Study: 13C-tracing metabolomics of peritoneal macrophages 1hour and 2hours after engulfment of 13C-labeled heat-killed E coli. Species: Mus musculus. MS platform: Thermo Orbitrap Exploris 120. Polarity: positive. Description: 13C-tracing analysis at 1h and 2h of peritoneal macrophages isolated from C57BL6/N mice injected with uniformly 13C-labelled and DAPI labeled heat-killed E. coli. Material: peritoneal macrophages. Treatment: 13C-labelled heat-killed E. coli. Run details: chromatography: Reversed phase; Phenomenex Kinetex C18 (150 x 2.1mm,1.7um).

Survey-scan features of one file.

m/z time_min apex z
147.984 2.93 3.7e4 -
99.092 2.93 4.3e5 -
125.090 2.93 1.9e5 -
413.324 2.93 1.6e5 1
96.068 2.93 1.2e5 -
84.064 2.93 9.9e4 -
226.180 2.93 8.0e4 -
135.079 2.93 7.3e4 -
100.059 2.93 7.3e4 -
119.082 2.93 6.6e4 -
147.067 2.93 6.6e4 -
123.092 2.93 6.6e4 -
228.196 2.93 6.2e4 -
124.051 2.93 6.0e4 -
108.056 2.93 5.8e4 -
156.077 2.93 5.6e4 -
156.150 2.93 5.4e4 -
164.101 2.93 5.2e4 -
193.108 2.93 5.0e4 -
112.095 2.93 4.5e4 -
127.106 2.93 4.4e4 -
154.117 2.93 4.4e4 -
808.077 2.93 3.8e4 -
159.067 2.93 3.8e4 -
185.989 2.94 9.5e4 -
108.068 2.94 3.9e4 -
70.048 2.94 3.8e4 -
357.301 2.94 3.7e4 -
772.077 2.94 4.6e4 -
144.113 2.94 3.7e4 -
131.082 2.95 1.5e5 -
628.500 2.95 5.5e4 -
100.040 2.95 3.9e4 -
406.840 2.96 3.9e4 -
404.236 2.96 4.3e4 -
112.520 2.97 1.6e5 -
584.473 2.97 7.3e4 -
183.124 2.97 5.3e4 -
854.569 2.97 1.2e5 -
205.145 2.97 3.9e4 -
540.447 2.98 1.1e5 1
776.560 2.98 1.0e5 -
112.520 2.98 1.8e5 -
110.522 2.98 5.9e4 -
133.033 2.99 3.8e4 -
228.196 2.99 1.0e5 -
244.191 2.99 6.4e4 -
798.627 2.99 3.9e4 -
496.421 3.00 1.1e5 -
501.376 3.00 7.2e4 -
226.180 3.00 6.1e4 -
167.129 3.00 4.7e5 -
155.129 3.00 3.4e5 -
138.103 3.00 3.3e5 -
169.145 3.00 2.6e5 -
152.118 3.00 2.3e5 -
181.145 3.00 1.8e5 -
175.098 3.00 1.5e5 -
208.156 3.00 1.4e5 -
196.156 3.00 1.3e5 -
202.109 3.00 1.1e5 -
457.350 3.00 1.1e5 -
142.134 3.00 1.1e5 -
166.134 3.00 1.1e5 -
191.129 3.00 8.3e4 -
200.093 3.00 8.0e4 -
152.082 3.00 7.9e4 -
219.135 3.00 7.3e4 -
221.151 3.00 6.1e4 -
169.108 3.00 5.9e4 -
232.156 3.00 5.5e4 -
168.113 3.00 5.4e4 -
231.135 3.00 5.4e4 -
156.150 3.00 5.4e4 -
247.167 3.00 5.2e4 -
208.119 3.00 5.0e4 -
178.134 3.00 4.9e4 -
180.150 3.00 4.4e4 -
234.171 3.00 4.3e4 -
154.117 3.00 3.9e4 -
452.395 3.01 7.3e4 -
413.324 3.01 1.4e5 1
408.368 3.01 7.2e4 -
80.948 3.01 4.8e4 -
391.342 3.02 3.7e4 -
119.528 3.02 4.0e4 -
364.342 3.02 3.9e4 -
110.522 3.02 6.8e4 -
369.298 3.03 7.8e4 -
763.604 3.03 5.1e4 -
100.014 3.03 3.8e4 -
393.206 3.03 1.8e5 1
814.535 3.03 5.2e4 1
415.188 3.04 1.3e5 -
86.080 3.04 1.7e5 -
742.573 3.05 1.9e5 -
80.037 3.05 1.6e5 -
814.574 3.05 1.2e5 1
855.573 3.05 6.2e4 -
426.218 3.05 5.5e4 -
